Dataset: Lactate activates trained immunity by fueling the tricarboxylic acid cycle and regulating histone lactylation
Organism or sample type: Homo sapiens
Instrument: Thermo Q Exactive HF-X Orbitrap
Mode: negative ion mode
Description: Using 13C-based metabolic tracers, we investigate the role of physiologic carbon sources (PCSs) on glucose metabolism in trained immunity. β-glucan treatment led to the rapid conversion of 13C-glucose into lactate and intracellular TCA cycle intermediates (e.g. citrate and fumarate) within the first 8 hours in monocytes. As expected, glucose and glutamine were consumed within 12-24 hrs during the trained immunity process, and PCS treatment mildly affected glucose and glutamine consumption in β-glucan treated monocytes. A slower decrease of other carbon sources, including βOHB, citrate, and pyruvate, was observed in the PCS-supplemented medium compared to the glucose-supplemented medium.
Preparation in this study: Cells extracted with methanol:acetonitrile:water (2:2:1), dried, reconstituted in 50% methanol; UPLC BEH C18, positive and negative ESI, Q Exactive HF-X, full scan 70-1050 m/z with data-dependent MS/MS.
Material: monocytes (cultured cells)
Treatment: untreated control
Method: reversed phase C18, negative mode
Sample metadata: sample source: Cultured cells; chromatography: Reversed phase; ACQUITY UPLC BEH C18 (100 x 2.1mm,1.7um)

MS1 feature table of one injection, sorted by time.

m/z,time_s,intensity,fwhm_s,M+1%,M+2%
641.3685,497,1.7e3,2,43,-
659.1034,497,1.7e3,7,-,-
874.5681,497,1.4e3,9,-,-
649.2660,497,9.7e2,2,-,-
861.5917,497,9.5e2,5,-,-
732.5563,497,8.3e2,4,-,-
719.4640,497,2.1e3,7,-,-
972.6652,497,1.4e3,8,-,-
720.2750,497,1.1e3,7,-,-
735.4092,497,1.0e3,4,-,-
697.4212,497,9.6e2,4,-,-
656.2854,498,2.9e3,10,40,-
1046.5193,498,2.8e3,4,-,-
653.2866,498,2.2e3,6,-,-
911.7076,498,2.2e3,3,-,-
667.1280,498,2.1e3,5,-,-
663.1148,498,2.1e3,7,-,-
723.4829,498,1.4e3,5,-,-
710.2967,498,1.3e3,9,-,-
684.1056,498,9.3e2,3,-,-
675.4189,498,9.2e2,3,-,-
816.4939,498,7.7e2,4,-,-
751.0911,498,1.7e3,7,-,-
803.3975,498,1.5e3,5,61,-
683.3097,498,1.3e3,7,-,-
712.1269,498,1.1e3,3,-,-
701.0941,498,1.1e3,4,-,-
647.1694,498,9.1e2,5,-,-
690.2323,498,7.9e2,2,-,-
781.4162,499,2.8e3,6,33,-
789.0673,499,1.8e3,15,-,-
779.1125,499,1.5e3,6,-,-
703.3988,499,1.5e3,4,-,-
871.3861,499,1.3e3,3,-,-
651.1503,499,1.2e3,4,-,-
718.3252,499,1.2e3,11,-,-
737.4272,499,1.1e3,5,-,-
761.4285,499,1.0e3,3,-,-
641.1347,499,9.5e2,3,-,-
706.5062,499,8.0e2,4,-,-
645.4386,499,7.5e3,5,53,-
713.4275,499,3.8e3,5,54,-
673.1452,499,2.9e3,7,-,-
805.5290,499,1.2e3,4,-,-
683.1281,499,1.1e3,7,-,-
646.1516,499,1.0e3,9,-,-
676.3524,499,1.0e3,3,-,-
779.0396,499,9.1e2,4,-,-
669.4967,499,9.6e3,6,37,-
721.4795,499,9.1e3,4,34,-
986.3498,499,4.7e3,5,35,-
663.4512,499,3.2e3,2,-,-
668.5016,499,3.0e3,3,-,-
651.1639,499,2.8e3,4,-,-
713.1381,499,2.6e3,6,-,-
857.0560,499,2.5e3,2,-,-
693.4400,499,2.5e3,5,68,-
729.4657,499,1.9e3,5,-,-
757.1307,499,1.9e3,4,-,-
1008.3312,499,1.9e3,4,-,-
687.4529,499,1.7e3,5,-,-
966.7575,499,1.7e3,3,-,-
711.4528,499,1.6e3,3,-,-
965.7557,499,1.6e3,8,-,-
709.4348,499,1.6e3,2,-,-
655.1282,499,1.5e3,5,-,-
751.1172,499,1.4e3,3,-,-
671.4589,499,1.4e3,9,-,-
747.0980,499,1.3e3,4,-,-
797.2999,499,1.3e3,2,-,-
664.3511,499,1.2e3,2,-,-
718.2788,499,8.9e2,5,-,-
669.4383,500,2.4e3,3,55,-
735.4946,500,2.3e3,5,43,-
730.3233,500,1.3e3,2,-,-
673.0716,500,1.3e3,6,-,-
679.1128,500,1.2e3,5,-,-
958.7733,500,1.1e3,3,-,-
655.4276,500,1.0e3,6,-,-
922.5875,500,9.4e2,2,-,-
759.4955,500,9.0e2,2,-,-
669.4045,500,1.3e3,6,-,-
770.2733,500,1.3e3,8,-,-
719.5733,500,1.0e3,6,-,-
695.1218,500,9.6e2,7,-,-
884.5495,500,9.6e2,7,-,-
810.5341,501,1.2e3,6,-,-
647.4558,501,9.9e2,2,-,-
712.3130,501,1.7e4,6,37,-
642.3087,501,3.6e3,8,-,-
702.2839,501,2.6e3,3,-,-
687.2605,501,2.0e3,7,38,-
714.2301,501,1.8e3,9,-,-
653.5023,501,1.4e3,2,-,-
645.4047,501,8.6e2,5,-,-
780.3016,501,9.7e3,4,36,-
692.2481,501,8.8e3,6,34,-
688.3149,501,8.0e3,12,-,-
662.3353,501,6.7e3,8,-,-
760.2366,501,4.2e3,4,-,-
671.1859,501,3.8e3,4,36,-
848.2905,501,2.4e3,10,49,-
704.8225,501,2.0e3,22,-,-
641.2493,501,1.8e3,8,-,-
734.2946,501,1.7e3,4,-,-
653.1578,501,1.6e3,7,-,-
739.1753,501,1.6e3,2,-,-
724.2736,501,1.5e3,6,-,-
750.5130,501,1.4e3,4,-,-
812.5509,501,1.3e3,3,-,-
900.5823,501,1.2e3,2,-,-
746.4824,501,1.2e3,8,-,-
787.5165,501,1.2e3,5,-,-
800.5512,501,1.0e3,4,-,-
682.2195,502,1.9e3,6,-,-
666.3072,502,1.2e3,5,-,-
647.1865,502,1.0e3,3,-,-
699.4886,502,9.6e2,3,-,-
828.2234,502,1.2e3,4,-,-
689.3183,503,2.5e3,11,-,-
696.2975,503,2.3e3,5,-,-
782.2191,503,1.8e3,7,-,-
750.2086,503,1.3e3,3,-,-
657.2723,503,1.0e3,2,-,-
884.5256,503,1.0e3,3,-,-
676.3516,503,9.3e2,3,-,-
790.3796,503,1.8e3,2,-,-
718.3259,503,1.0e3,4,-,-
653.4096,503,1.3e3,8,-,-
761.2408,503,1.1e3,2,-,-
673.4913,503,9.5e2,5,-,-
682.2034,503,7.9e2,5,-,-
758.0533,504,3.8e3,4,63,-
741.0609,504,3.3e3,4,38,-
745.4792,504,2.7e3,7,-,-
726.2917,504,1.8e3,7,-,-
866.5622,504,1.3e3,2,-,-
747.5203,504,1.3e3,6,-,-
973.5669,504,1.2e3,4,-,-
783.4969,504,1.1e3,5,-,-
668.2463,504,1.1e3,6,-,-
701.5180,504,9.1e2,5,-,-
706.5050,504,9.1e2,4,-,-
647.3439,504,2.9e3,7,-,-
730.3239,504,1.3e3,2,-,-
731.0315,504,1.3e3,3,-,-
658.3033,505,9.2e3,4,-,-
663.3381,505,2.9e3,8,-,-
883.4786,505,1.2e3,6,-,-
656.2500,505,1.2e3,3,-,-
900.5817,505,1.2e3,3,-,-
787.2606,505,1.4e3,4,-,-
689.4879,505,1.1e3,4,-,-
747.5502,505,1.0e3,12,-,-
676.3154,505,3.1e3,3,31,-
739.5599,505,2.2e3,2,50,-
713.4537,505,1.7e3,4,-,-
722.5176,505,9.6e2,13,-,-
880.9546,506,1.1e4,3,98,-
659.3065,506,2.6e3,6,-,-
680.3026,506,1.7e3,10,-,-
902.9357,506,1.6e3,2,-,-
665.4851,506,1.4e3,5,-,-
764.4767,506,1.3e3,5,-,-
891.9453,506,3.3e3,3,81,-
689.4537,506,3.2e3,4,47,-
641.4855,506,2.4e3,6,53,-
655.4264,506,1.8e3,6,-,-
703.4690,506,1.6e3,5,-,-
661.4711,506,1.4e3,6,-,-
730.9590,506,1.3e3,2,-,-
647.4751,506,1.2e3,3,-,-
806.5014,506,1.1e3,5,-,-
641.4495,506,1.0e3,3,-,-
662.4734,507,9.8e2,4,-,-
748.5340,507,1.4e3,3,-,-
701.2605,507,1.2e3,4,-,-
652.3505,507,1.3e3,4,-,-
890.5990,507,1.1e3,7,-,-
783.4607,507,1.1e3,3,-,-
705.4825,507,1.0e3,3,-,-
658.3400,507,1.0e3,5,-,-
916.4715,508,4.7e3,3,81,-
659.3194,508,1.9e3,4,-,-
723.4950,508,1.7e3,3,-,-
697.4392,508,1.3e3,3,-,-
696.5323,508,1.2e3,4,-,-
653.5028,508,1.9e3,4,43,-
646.3036,509,3.2e3,4,-,-
771.2651,509,2.4e3,3,-,-
781.1255,509,2.4e3,5,-,-
648.3170,509,1.8e3,4,-,-
747.2632,509,1.7e3,3,-,-
787.5174,509,1.3e3,3,-,-
844.5290,509,1.1e3,3,-,-
685.5151,509,8.8e2,4,-,-
657.2720,509,2.7e3,5,-,-
653.1580,509,1.8e3,9,-,-
716.5025,509,1.3e3,4,-,-
747.5218,509,1.1e3,3,-,-
721.4772,509,1.1e3,2,-,-
725.5204,509,8.5e2,3,-,-
673.4924,509,1.6e3,5,-,-
735.4524,509,1.6e3,3,-,-
653.4098,509,1.4e3,8,-,-
810.5351,509,1.0e3,3,-,-
750.1578,509,9.3e2,2,-,-
769.4812,510,5.6e3,9,59,-
717.4990,510,5.3e3,4,54,-
653.2875,510,3.0e3,7,-,-
951.9926,510,1.5e3,2,-,-
679.2769,510,1.4e3,5,-,-
731.1017,510,1.2e3,2,-,-
923.5904,510,1.0e3,4,-,-
817.5407,510,9.3e2,2,-,-
719.2713,510,2.3e3,9,-,-
663.1132,510,1.7e3,6,-,-
884.5493,510,1.4e3,3,-,-
711.4535,510,1.3e3,2,-,-
675.3930,510,7.9e2,6,-,-
721.1468,511,1.7e3,5,-,-
881.3080,511,1.6e3,2,-,-
674.4947,511,1.5e3,3,-,-
669.4612,511,1.4e3,15,-,-
690.3313,511,9.1e2,11,-,-
695.5460,511,8.5e2,3,-,-
745.4798,511,5.4e3,5,-,-
693.4990,511,4.0e3,4,49,-
699.1654,511,1.1e3,3,-,-
666.3083,511,1.2e3,4,-,-
656.2502,511,1.0e3,3,-,-
697.1474,511,9.3e2,2,-,-
649.4907,512,2.2e3,5,-,-
790.3798,512,2.0e3,4,-,-
989.7549,512,1.5e3,3,82,-
835.5383,512,1.4e3,4,-,-
702.2566,512,1.4e3,2,-,-
855.6014,512,1.0e3,2,-,-
694.7939,512,1.0e3,9,-,-
673.4226,512,3.3e3,3,33,-
746.4832,512,2.5e3,4,-,-
647.1867,512,1.3e3,4,-,-
659.2459,512,1.5e3,4,-,-
745.5700,512,1.2e3,3,-,-
669.1506,512,1.0e3,3,-,-
951.5367,513,1.1e3,6,-,-
849.1149,513,1.0e3,5,-,-
913.7233,513,2.5e3,6,-,-
839.5985,513,1.2e3,3,-,-
710.2961,513,1.2e3,4,-,-
658.3401,514,1.3e3,10,-,-
703.2763,514,8.7e3,6,-,-
771.2652,514,4.9e3,9,45,-
675.2843,514,3.2e3,5,-,-
693.2489,514,2.7e3,3,-,-
839.2543,514,2.1e3,13,-,-
652.4391,514,2.0e3,4,-,-
701.5043,514,2.0e3,3,-,-
988.5573,514,1.5e3,7,-,-
1005.7680,514,1.5e3,4,-,-
695.5466,514,1.3e3,3,-,-
668.2469,514,1.3e3,4,-,-
693.1524,514,1.2e3,14,-,-
710.5363,514,1.2e3,9,-,-
805.4616,514,1.1e3,7,-,-
646.3415,514,6.8e3,20,-,-
673.4922,514,1.5e3,7,-,-
756.4445,514,8.6e2,2,-,-
784.5007,514,8.0e2,3,-,-
714.3293,515,1.9e3,3,-,-
764.5298,515,1.5e3,12,-,-
665.4520,515,1.3e3,4,-,-
659.2876,515,1.6e4,6,38,-
651.4366,515,3.8e3,4,-,-
704.2798,515,3.1e3,6,-,-
914.7261,515,1.8e3,4,-,-
779.3712,515,1.4e3,3,-,-
761.2395,515,1.4e3,7,-,-
675.1501,515,1.1e3,4,-,-
750.1571,515,8.6e2,2,-,-
735.4528,516,1.7e3,3,-,-
678.3301,516,1.6e3,4,-,-
1040.7881,516,2.3e3,23,-,-
898.4798,516,1.4e3,4,-,-
737.4686,516,1.1e3,3,-,-
778.5118,516,9.9e2,4,-,-
667.5013,517,1.1e4,11,44,-
668.3242,517,8.3e3,6,37,-
669.4045,517,6.0e3,3,33,-
716.3057,517,3.1e3,4,-,-
684.3209,517,2.7e3,4,-,-
711.4533,517,2.3e3,4,61,-
649.2670,517,2.2e3,3,-,-
669.2500,517,2.0e3,2,-,-
664.3138,517,1.7e3,9,-,-
771.1710,517,1.4e3,4,-,-
832.4826,517,1.3e3,3,-,-
778.5449,517,1.3e3,6,-,-
854.5630,517,1.2e3,4,-,-
766.5458,517,1.1e3,3,-,-
646.3016,517,4.1e3,4,46,-
694.3029,517,2.2e3,2,-,-
730.5579,517,1.4e3,9,-,-
707.4993,518,1.3e3,5,-,-
782.2791,518,1.2e3,3,-,-
662.3071,518,9.1e2,3,-,-
714.2904,518,2.6e3,4,-,-
653.4807,518,1.6e3,2,-,-
816.5821,518,1.4e3,11,-,-
669.4415,518,1.3e3,2,-,-
668.2835,518,1.1e3,4,-,-
715.4849,518,1.0e3,3,-,-
876.5811,518,9.6e2,3,-,-
646.1501,518,8.2e2,6,-,-
651.4874,518,1.8e3,3,-,-
863.4509,518,1.1e3,3,-,-
823.4936,518,1.0e3,5,-,-
773.4925,518,9.8e2,3,-,-
710.5371,519,1.5e3,6,-,-
849.1154,519,8.9e2,3,-,-
653.2981,519,1.3e3,6,-,-
694.5227,519,1.1e3,5,-,-
740.5198,519,1.1e3,11,-,-
641.4857,520,3.3e3,4,42,-
760.4970,520,2.1e3,10,-,-
783.4975,520,1.7e3,14,-,-
671.1344,520,1.6e3,6,-,-
661.3351,520,1.6e3,3,-,-
718.5023,520,1.4e3,5,-,-
795.4453,520,1.2e3,4,-,-
766.5277,520,1.1e3,3,-,-
665.4865,520,9.7e2,4,-,-
671.1688,520,8.7e2,2,-,-
816.3955,520,4.7e3,3,-,-
692.5068,520,3.4e3,5,-,-
703.4694,520,2.2e3,4,-,-
1005.7678,520,1.8e3,2,-,-
1041.7852,520,1.7e3,5,-,-
645.4593,520,1.6e3,4,-,-
714.3293,520,1.4e3,8,-,-
757.3056,520,1.3e3,2,-,-
695.4609,520,1.1e3,3,-,-
916.5359,520,8.8e2,3,-,-
700.5253,520,7.8e2,2,-,-
671.3051,520,1.8e3,5,-,-
685.5151,520,8.9e2,5,-,-
653.5023,521,5.4e3,3,43,-
719.5003,521,2.3e3,4,-,-
652.5063,521,2.1e3,2,-,-
756.4438,521,8.5e2,4,-,-
745.4798,521,5.2e3,4,46,-
705.4850,521,5.1e3,3,45,-
815.5919,521,3.5e3,3,38,-
662.3350,521,3.2e3,7,34,-
949.7608,521,1.8e3,2,-,-
667.1058,521,1.6e3,2,-,-
657.5174,521,1.4e3,2,-,-
697.1458,521,1.1e3,3,-,-
657.1507,521,9.7e2,3,-,-
720.5028,522,1.9e3,3,-,-
981.7694,522,1.4e3,3,-,-
810.5341,522,1.4e3,7,-,-
834.5712,522,1.2e3,4,-,-
649.2138,522,1.2e3,4,-,-
771.4976,522,2.5e3,3,56,-
652.2522,522,1.4e3,3,-,-
781.3055,522,1.2e3,2,-,-
790.5428,522,1.1e3,6,-,-
651.4369,523,8.6e3,2,33,-
913.7226,523,4.9e3,4,82,-
665.4523,523,3.7e3,2,-,-
740.3062,523,3.2e3,4,30,-
887.7268,523,2.9e3,2,-,-
694.3629,523,1.9e3,4,-,-
650.3129,523,1.7e3,13,-,-
682.1690,523,1.5e3,18,-,-
738.2883,523,1.5e3,5,-,-
775.5152,523,1.3e3,6,-,-
867.5669,523,1.2e3,4,-,-
718.4511,523,9.8e2,8,-,-
661.3038,523,4.7e3,9,-,-
676.3524,523,2.1e3,8,-,-
646.3280,523,1.6e3,3,-,-
669.5167,523,1.5e3,13,-,-
849.1148,523,1.2e3,5,-,-
656.3012,523,1.1e3,3,-,-
670.3018,524,3.6e3,9,-,-
714.2901,524,2.2e3,4,-,-
747.5504,524,1.4e3,15,-,-
672.5340,524,1.2e3,9,-,-
749.1896,524,1.1e3,3,-,-
689.4543,524,1.1e3,3,-,-
716.5418,524,1.0e3,2,-,-
647.1865,524,9.7e2,2,-,-
714.2296,524,9.4e2,3,-,-
648.3172,524,2.4e4,4,-,-
784.2943,524,4.6e3,4,-,-
646.3014,524,4.5e3,3,-,-
762.2909,524,4.2e3,4,42,-
756.3023,524,3.3e3,8,-,-
